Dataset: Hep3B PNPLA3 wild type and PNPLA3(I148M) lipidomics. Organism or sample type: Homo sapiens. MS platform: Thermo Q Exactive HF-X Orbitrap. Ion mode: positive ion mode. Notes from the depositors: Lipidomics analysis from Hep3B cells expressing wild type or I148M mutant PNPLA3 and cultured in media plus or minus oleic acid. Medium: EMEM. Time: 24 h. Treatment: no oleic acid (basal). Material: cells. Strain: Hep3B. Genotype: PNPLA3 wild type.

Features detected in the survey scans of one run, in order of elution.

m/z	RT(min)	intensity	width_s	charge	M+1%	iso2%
288.2894	1.23	3.1e6	10	1	19	-
343.2951	1.23	2.6e6	8	1	21	-
240.2319	1.23	1.1e6	7	1	14	-
313.3210	1.26	5.1e6	10	1	20	-
272.2581	1.28	1.1e6	9	1	20	-
467.3838	1.28	6.8e5	13	-	-	-
214.2528	1.30	6.0e5	7	1	17	-
306.2635	1.39	4.3e6	7	1	16	2
230.2477	1.39	3.1e6	6	1	16	-
785.6506	1.39	9.5e5	6	1	53	14
388.2114	1.42	5.0e6	10	1	25	-
343.1536	1.42	2.0e6	10	-	-	-
366.1390	1.42	1.7e6	10	-	-	-
360.1801	1.47	3.1e6	10	1	22	3
381.1095	1.47	8.4e5	10	1	23	6
387.1910	1.47	7.3e5	10	-	-	-
288.2530	1.49	2.6e6	10	1	17	-
430.3474	1.52	7.6e5	13	2	49	-
311.2091	1.53	6.7e5	10	1	15	-
542.3239	1.53	6.7e5	8	1	28	-
312.2295	1.55	1.2e6	11	-	-	-
298.2738	1.55	6.4e5	11	1	20	-
291.2314	1.55	5.8e5	12	-	-	-
267.1718	1.57	6.2e6	10	1	13	1
385.2733	1.60	6.7e5	6	1	25	-
371.3264	1.63	9.8e5	9	1	20	-
279.1589	1.66	5.2e6	10	1	17	2
301.1408	1.66	3.5e6	10	1	17	2
324.2167	1.66	2.4e6	12	1	21	2
342.1673	1.66	8.7e5	10	1	26	-
317.1147	1.66	7.2e5	10	1	18	9
316.3208	1.66	7.1e5	11	1	23	-
393.3290	1.71	6.6e5	11	2	55	-
468.3084	1.74	6.1e6	9	1	24	5
568.3396	1.77	1.2e6	12	1	35	8
316.2844	1.77	1.1e6	9	1	18	-
468.3891	1.81	9.2e5	51	1	26	-
512.4155	1.82	1.3e6	49	1	35	7
526.2926	1.82	1.2e6	8	1	33	6
688.5200	1.82	8.4e5	72	-	-	-
494.3238	1.87	7.0e6	11	1	27	4
544.3395	1.87	2.3e6	11	1	33	6
332.3309	1.90	2.3e6	12	1	27	3
502.2925	1.92	2.1e6	7	1	29	6
520.3396	1.92	1.5e6	18	1	27	-
258.2790	1.93	9.9e5	7	1	20	-
282.2789	2.01	6.3e6	7	1	20	2
300.2895	2.01	6.0e6	7	1	20	2
482.3240	2.09	2.6e6	9	1	26	5
316.2844	2.11	9.2e5	12	1	19	-
326.3779	2.12	1.7e6	13	1	22	-
746.5618	2.12	8.9e5	100	1	51	-
790.5881	2.12	6.0e5	94	1	50	12
330.3364	2.17	7.7e5	11	1	23	-
339.2892	2.22	1.0e6	8	1	22	-
508.3397	2.23	1.2e6	11	1	31	6
302.3051	2.25	1.1e6	14	1	20	-
546.3552	2.32	5.7e5	21	1	37	-
530.3483	2.42	8.9e5	14	1	35	-
485.2894	2.42	7.6e5	15	1	34	-
529.3271	2.42	6.4e5	15	1	22	-
688.5200	2.43	1.2e6	15	1	35	9
502.3160	2.43	8.1e5	15	1	28	-
394.3524	2.46	7.7e5	28	1	27	-
526.4311	2.48	2.3e6	68	1	33	-
482.4048	2.48	1.9e6	46	1	30	-
644.4938	2.48	1.8e6	13	1	34	8
438.3786	2.48	1.2e6	33	1	26	-
350.3261	2.48	9.8e5	20	1	22	-
400.3417	2.49	4.5e6	8	1	27	4
311.2554	2.49	6.6e5	19	-	-	-
600.4677	2.51	2.4e6	16	1	34	8
424.2877	2.51	1.4e6	11	-	-	-
446.2701	2.53	8.7e5	6	1	29	-
556.4414	2.55	3.2e6	15	1	36	6
991.6709	2.57	5.9e5	6	1	44	-
512.4153	2.58	3.6e6	16	1	29	4
534.2950	2.58	1.1e6	7	1	30	-
286.3099	2.58	6.4e5	6	1	17	-
499.5880	2.60	9.4e5	7	-	-	-
493.1217	2.60	9.2e5	7	-	-	-
496.2839	2.60	6.3e5	8	-	-	-
468.3891	2.62	3.3e6	15	1	28	6
476.2743	2.62	8.0e5	7	1	29	-
313.2732	2.62	7.7e5	7	1	26	-
628.4990	2.66	1.2e6	86	-	-	-
407.3361	2.66	5.9e5	8	-	-	-
424.3627	2.67	2.7e6	14	1	22	-
760.5784	2.67	7.1e5	47	1	49	-
584.4729	2.69	1.5e6	97	-	-	-
492.3891	2.69	9.2e5	7	1	30	-
716.5512	2.69	8.3e5	48	-	-	-
525.8590	2.69	8.1e5	7	-	-	-
648.4229	2.69	6.7e5	15	1	38	-
469.3130	2.71	2.9e6	9	1	28	5
544.3368	2.71	2.7e6	9	1	29	9
380.3367	2.71	2.1e6	13	1	19	-
363.3099	2.71	1.3e6	12	1	28	-
672.5250	2.71	1.1e6	77	1	39	12
567.3550	2.71	9.1e5	7	1	22	-
452.3942	2.71	8.3e5	65	-	-	-
681.3423	2.71	7.8e5	20	-	-	-
532.9766	2.71	7.5e5	7	-	-	-
550.3748	2.72	7.5e5	9	-	-	-
594.3762	2.75	1.3e6	26	1	36	-
336.3105	2.75	8.5e5	12	1	22	-
509.3342	2.75	7.5e5	6	1	25	-
346.3329	2.75	6.4e5	6	1	22	-
319.2840	2.75	6.4e5	12	-	-	-
486.3457	2.77	1.2e6	6	-	-	-
360.3620	2.78	1.3e6	13	1	26	-
420.3317	2.86	1.4e6	16	1	25	-
425.2870	2.88	7.7e5	11	1	27	-
654.3316	2.91	1.9e6	9	1	38	8
637.3049	2.91	1.9e6	9	1	36	7
650.4384	2.91	8.1e5	11	1	39	-
682.3656	2.92	6.1e5	19	1	46	9
603.9983	2.97	9.0e5	17	2	44	-
402.6668	2.97	6.4e5	14	3	71	-
603.4967	3.02	1.2e6	15	1	35	-
480.3447	3.04	1.7e6	12	1	27	-
482.3606	3.15	1.7e6	13	1	29	4
622.4076	3.15	8.0e5	27	1	35	8
408.2929	3.16	2.8e6	10	1	27	4
470.2147	3.16	1.0e6	10	1	26	46
510.3554	3.21	7.2e6	11	1	28	5
468.3083	3.24	7.2e5	7	1	25	-
358.3677	3.29	7.3e5	12	1	23	-
536.3710	3.32	1.1e6	13	1	33	7
666.4337	3.32	7.0e5	9	1	37	8
508.3763	3.33	5.8e5	13	1	26	-
554.1759	3.45	2.8e6	6	1	48	35
371.1011	3.45	1.7e6	8	1	29	17
430.3889	3.67	6.4e5	8	1	26	-
716.5513	3.68	1.0e6	53	-	-	-
672.5253	3.73	1.6e6	22	1	37	8
628.4992	3.80	2.5e6	20	1	34	8
428.3729	3.81	1.2e6	10	1	32	-
651.4422	3.83	1.9e6	26	1	25	-
584.4729	3.86	3.2e6	18	1	34	9
650.4388	3.87	5.0e6	26	-	-	-
540.4467	3.90	3.9e6	17	1	30	6
246.2426	3.95	5.9e5	278	-	-	-
496.4205	3.98	3.8e6	16	1	36	7
676.4544	3.98	1.8e6	20	1	36	10
562.3265	3.98	1.3e6	8	1	32	12
527.8960	3.98	1.1e6	6	-	-	-
520.8803	3.98	1.1e6	6	-	-	-
530.3788	3.98	7.0e5	9	-	-	-
506.3599	3.98	6.3e5	12	-	-	-
290.2687	3.98	5.9e5	237	-	-	-
524.3242	4.01	1.5e6	12	-	-	-
452.3942	4.04	2.6e6	15	1	25	-
379.2815	4.04	2.0e6	7	1	21	-
504.3059	4.06	1.6e6	7	1	25	-
341.3048	4.06	1.3e6	7	1	19	-
464.3137	4.06	6.1e5	7	1	29	-
352.2455	4.06	5.8e5	21	1	24	-
550.3864	4.07	6.3e6	12	1	32	7
408.3681	4.12	1.8e6	14	1	26	-
391.3412	4.13	9.0e5	14	1	21	-
508.3398	4.15	1.1e6	8	1	28	-
364.3419	4.22	7.2e5	13	1	24	-
430.3639	4.50	2.5e6	13	1	25	4
228.1959	4.50	1.3e6	13	1	15	-
226.1801	4.50	1.1e6	13	1	14	-
431.3844	4.50	1.1e6	13	1	29	-
408.3083	4.50	1.1e6	13	1	25	-
538.3868	4.54	1.2e6	15	1	30	-
746.6642	4.62	6.1e5	10	-	-	-
508.3762	4.71	1.0e6	19	1	28	-
746.6710	4.71	7.7e5	6	-	-	-
466.3291	4.79	6.3e5	8	1	23	-
678.4702	4.81	8.4e5	28	-	-	-
628.1945	4.90	3.8e6	7	1	56	41
655.2054	4.90	9.2e5	8	1	53	38
371.1010	4.90	6.6e5	7	1	25	19
538.3866	4.93	2.6e6	14	1	31	6
510.3918	4.93	1.2e6	17	1	30	4
431.3843	4.96	7.1e5	13	1	26	-
430.3638	4.98	1.4e6	14	1	23	5
228.1958	4.98	1.2e6	14	1	16	-
244.1906	4.99	6.8e5	14	1	14	-
429.2102	5.36	1.9e6	12	1	23	-
424.2547	5.36	6.3e5	11	1	21	-
747.6808	5.50	1.0e6	35	1	31	-
745.6563	5.53	5.6e6	6	-	-	-
725.6873	5.53	9.3e5	6	1	48	-
678.4701	5.64	5.8e5	21	1	42	-
868.6454	5.67	5.9e5	10	2	92	-
437.3449	5.72	2.2e6	15	1	17	-
450.3573	5.72	1.8e6	15	-	-	-
436.3248	5.72	1.4e6	16	1	18	29
464.3367	5.73	2.8e6	15	1	31	5
902.8172	5.73	6.7e5	4	1	55	43
798.5871	5.75	5.3e6	11	1	57	16
819.5163	5.75	3.1e6	12	1	57	24
209.0807	5.75	2.0e6	12	1	13	-
279.1588	5.75	1.6e6	12	1	16	-
520.4357	5.76	1.0e6	15	1	42	-
464.3730	5.76	7.4e5	15	1	41	-
436.3414	5.78	7.4e6	15	-	-	-
435.3213	5.78	5.4e6	16	-	-	-
451.3610	5.78	6.2e5	15	-	-	-
393.2975	5.92	9.5e5	8	1	23	-
578.4178	6.02	8.1e5	19	1	36	9
552.4022	6.04	3.0e6	17	1	31	6
510.3552	6.10	6.6e5	9	1	34	-
605.4088	6.16	6.5e5	8	1	43	-
699.6032	6.19	1.6e6	20	1	48	-
718.6456	6.19	1.4e6	32	1	55	12
739.5735	6.19	1.1e6	24	1	50	19
747.6768	6.19	8.9e5	29	1	33	-
723.6005	6.20	7.2e6	19	1	52	13
665.5974	6.20	2.1e6	28	1	49	12
683.6079	6.20	1.9e6	25	1	44	13
726.6880	6.20	8.3e5	25	1	23	-
759.6717	6.20	7.3e5	23	1	41	-
902.8163	6.20	7.2e5	14	1	64	-
926.6875	6.23	7.0e5	7	2	117	-
760.6910	6.23	6.9e5	19	1	56	-
725.6872	6.25	1.8e6	27	-	-	-
367.3357	6.26	1.3e6	9	1	31	-
401.3411	6.34	1.1e6	7	1	28	-
955.7086	6.37	7.4e5	7	2	109	-
702.2134	6.39	6.7e6	6	1	65	48
729.2242	6.39	1.8e6	5	1	58	52
658.5097	6.48	1.9e6	308	-	-	-
482.4048	6.48	1.8e6	381	-	-	-
702.5364	6.48	1.5e6	123	-	-	-
615.4867	6.48	9.2e5	60	-	-	-
665.5974	6.50	2.6e6	76	1	49	13
570.4572	6.50	2.5e6	397	1	34	8
526.4311	6.50	2.4e6	295	1	31	6
683.6080	6.50	2.3e6	77	-	-	-
699.6032	6.50	1.7e6	78	1	53	-
759.6718	6.50	1.0e6	33	1	30	-
438.3787	6.50	8.9e5	381	1	27	-
790.5885	6.50	7.5e5	78	-	-	-
739.5730	6.51	1.3e6	78	1	51	19
746.5621	6.51	1.1e6	251	1	41	-
984.7290	6.53	6.4e5	7	2	111	-
662.4976	6.53	6.1e5	7	3	108	-
703.6278	6.55	5.1e6	77	-	-	-
725.6872	6.58	1.6e6	38	1	50	-
703.5397	6.58	5.8e5	56	1	33	-
614.4835	6.59	2.2e6	441	-	-	-
704.6331	6.59	1.5e6	76	1	25	-
683.6565	6.59	1.1e6	76	-	-	-
1013.7506	6.67	6.0e5	8	2	120	-
681.8447	6.68	6.4e5	7	3	127	-
494.3602	6.76	1.8e6	7	1	30	-
701.1919	6.82	6.7e5	7	3	128	-
463.3530	6.87	1.4e6	29	1	29	-
482.3238	6.88	1.1e6	36	-	-	-
538.4230	6.91	1.3e6	14	1	31	-
720.5408	6.97	7.0e5	7	3	109	-
457.2711	7.06	1.6e6	31	1	29	-
859.6052	7.06	1.2e6	20	1	56	23
492.3680	7.06	6.0e5	34	1	34	-
441.2972	7.08	6.0e6	35	1	29	4
419.3152	7.08	5.7e6	31	1	29	5
464.3733	7.08	1.3e6	33	1	32	8
729.6499	7.09	1.3e6	33	1	47	16
682.6534	7.14	4.5e6	76	-	-	-
718.6456	7.14	1.6e6	76	1	48	12
684.6115	7.14	1.1e6	78	-	-	-
760.6918	7.14	7.8e5	54	-	-	-
338.3413	7.26	2.2e6	10	1	24	3
470.4201	7.26	9.1e5	11	1	34	-
360.3232	7.26	8.0e5	8	1	24	-
492.4021	7.26	7.9e5	12	1	33	9
760.5823	7.33	1.7e6	11	1	44	-
786.6003	7.33	6.9e5	6	1	47	-
217.1045	7.35	6.3e5	207	-	-	-
902.8166	7.37	1.6e6	6	1	59	-
876.8005	7.37	1.2e6	6	1	56	26
647.5119	7.37	8.4e5	13	1	45	-
803.2427	7.41	1.5e6	6	1	79	61
776.2318	7.43	4.9e6	5	1	73	61
867.5165	7.48	2.3e6	7	1	56	17
889.4985	7.48	1.5e6	7	1	53	15
729.6499	7.48	1.0e6	41	1	53	19
385.2733	7.49	7.4e6	7	1	26	4
747.6753	7.49	9.0e5	62	-	-	-
772.5481	7.54	1.4e6	11	1	50	-
606.4489	7.58	2.1e6	14	1	35	-
564.4020	7.58	1.3e6	7	1	31	6
747.6750	7.58	6.3e5	7	-	-	-
673.5276	7.60	2.5e6	12	1	37	10
810.5271	7.60	1.6e6	7	1	50	18
311.2577	7.60	8.0e5	13	1	20	-
814.5587	7.65	1.2e6	16	1	50	26
651.4784	7.65	1.2e6	15	1	20	-
650.4751	7.69	2.9e6	15	-	-	-
580.4334	7.71	1.1e6	14	1	42	-
538.3865	7.74	1.3e6	8	1	28	7
886.5585	7.85	8.2e5	6	1	54	15
836.5435	7.91	8.3e5	19	1	53	-
661.5275	8.16	1.5e6	13	1	43	10
822.5640	8.26	1.4e6	15	1	53	-
385.2734	8.28	7.3e5	12	-	-	-
798.5637	8.29	3.7e6	21	1	51	-
886.5588	8.29	1.7e6	6	1	55	18
825.5832	8.31	7.8e5	34	-	-	-
852.5534	8.35	1.4e6	13	1	54	-
676.4908	8.40	3.2e6	46	1	39	-
874.5430	8.40	1.3e6	6	1	52	16
597.4872	8.40	1.1e6	6	1	43	12
776.5770	8.40	1.1e6	19	1	44	-
719.5698	8.40	9.5e5	16	1	43	-
774.5635	8.40	7.8e5	16	1	48	-
824.5793	8.42	1.4e6	35	-	-	-
800.5765	8.42	1.1e6	24	1	48	-
772.5486	8.42	7.5e5	21	1	52	-
664.4907	8.45	1.6e6	16	1	39	-
687.5430	8.48	1.0e6	20	1	42	10
774.5036	8.50	1.2e6	14	1	44	-
522.3918	8.50	6.8e5	10	1	34	-
850.2504	8.54	4.2e6	6	1	73	59
877.2612	8.54	1.5e6	6	1	76	55
430.3792	8.60	1.6e6	8	1	31	5
469.3649	8.60	1.2e6	8	1	46	11
448.3904	8.60	8.8e5	8	1	31	-
429.3723	8.62	1.9e6	8	-	-	-
717.5538	8.63	2.8e6	11	1	43	-
710.4751	8.63	2.1e6	6	1	42	14
698.5113	8.63	6.3e5	17	1	42	-
679.5746	8.65	1.4e6	24	1	46	15
271.1514	8.65	7.6e5	179	-	-	-
828.5535	8.69	2.3e6	15	1	49	-
812.5431	8.75	5.1e6	6	1	52	16
313.2734	8.75	2.6e6	7	1	19	-
795.5160	8.75	1.3e6	6	1	51	17
817.4982	8.75	9.2e5	6	1	54	15
657.5923	8.77	5.2e6	26	-	-	-
798.5637	8.77	2.8e6	13	-	-	-
520.4334	8.77	8.2e5	9	1	41	-
566.4540	8.79	3.0e6	17	1	32	6
498.4512	8.79	8.8e5	7	1	32	-
1022.6619	8.79	8.3e5	7	1	59	-
758.4724	8.79	7.6e5	6	1	48	-
659.5996	8.79	7.4e5	24	-	-	-
595.4722	8.79	7.2e5	6	1	43	-
822.5669	8.79	7.1e5	7	-	-	-
639.5819	8.80	1.3e6	25	1	53	-
638.6274	8.80	6.2e5	22	-	-	-
874.5433	8.82	2.4e6	7	1	58	19
597.4874	8.82	2.2e6	6	1	42	10
857.5168	8.82	1.0e6	6	1	38	15
658.5957	8.83	2.5e6	25	-	-	-
674.6193	8.83	7.7e5	24	-	-	-
854.5688	8.88	2.4e6	12	-	-	-
712.5270	8.91	1.3e6	13	1	46	-
738.5307	8.91	7.9e5	11	1	44	-
821.5319	8.92	6.1e6	11	1	45	13
855.5721	8.92	1.2e6	14	-	-	-
865.4953	8.92	6.9e5	10	1	51	-
859.4815	8.92	6.4e5	9	1	43	-
573.4874	8.92	6.2e5	6	1	36	-
878.5687	8.94	3.6e6	11	1	62	18
843.5138	8.94	3.3e6	11	1	49	15
900.5585	8.94	3.2e6	9	1	54	22
750.5640	8.94	2.6e6	9	1	43	-
623.5026	8.94	2.5e6	7	1	44	10
803.5208	8.94	1.4e6	10	-	-	-
637.6238	8.94	1.2e6	26	-	-	-
883.5326	8.94	9.4e5	7	1	56	21
782.5425	8.94	6.8e5	14	1	22	-
697.5248	8.97	5.6e6	9	1	36	10
726.5059	8.97	1.2e6	22	-	-	-
713.4967	8.97	5.8e5	9	1	71	-
782.4960	9.00	1.9e6	7	1	49	14
352.2454	9.01	6.2e5	35	1	24	-
683.6082	9.03	2.2e6	84	-	-	-
747.5167	9.05	9.3e5	12	1	52	-
311.2576	9.07	1.7e6	22	1	24	-
679.5689	9.07	1.1e6	18	-	-	-
657.5918	9.09	4.0e6	28	1	55	15
769.4982	9.09	5.8e5	9	-	-	-
764.5440	9.10	2.7e6	12	1	46	-
831.5565	9.10	7.1e5	9	-	-	-
888.5584	9.12	1.3e6	7	1	44	-
611.5029	9.12	1.1e6	5	1	56	-
639.5816	9.12	1.0e6	20	1	47	-
808.5117	9.12	6.9e5	13	1	40	-
800.5187	9.14	6.7e6	10	1	55	-
690.5053	9.14	3.4e6	18	1	40	-
673.3675	9.14	1.4e6	18	-	-	-
683.7046	9.14	1.2e6	16	-	-	-
772.5478	9.14	8.3e5	15	-	-	-
816.4935	9.14	7.8e5	9	-	-	-
684.5149	9.14	6.1e5	14	-	-	-
706.4794	9.15	1.9e6	6	1	49	13
722.5425	9.15	1.9e6	12	-	-	-
1153.7179	9.18	9.3e5	4	1	51	-
814.5576	9.18	8.5e5	11	1	48	-
836.4631	9.18	8.1e5	10	1	41	-
1456.0342	9.18	7.2e5	6	1	77	-
678.8268	9.18	6.1e5	14	-	-	-
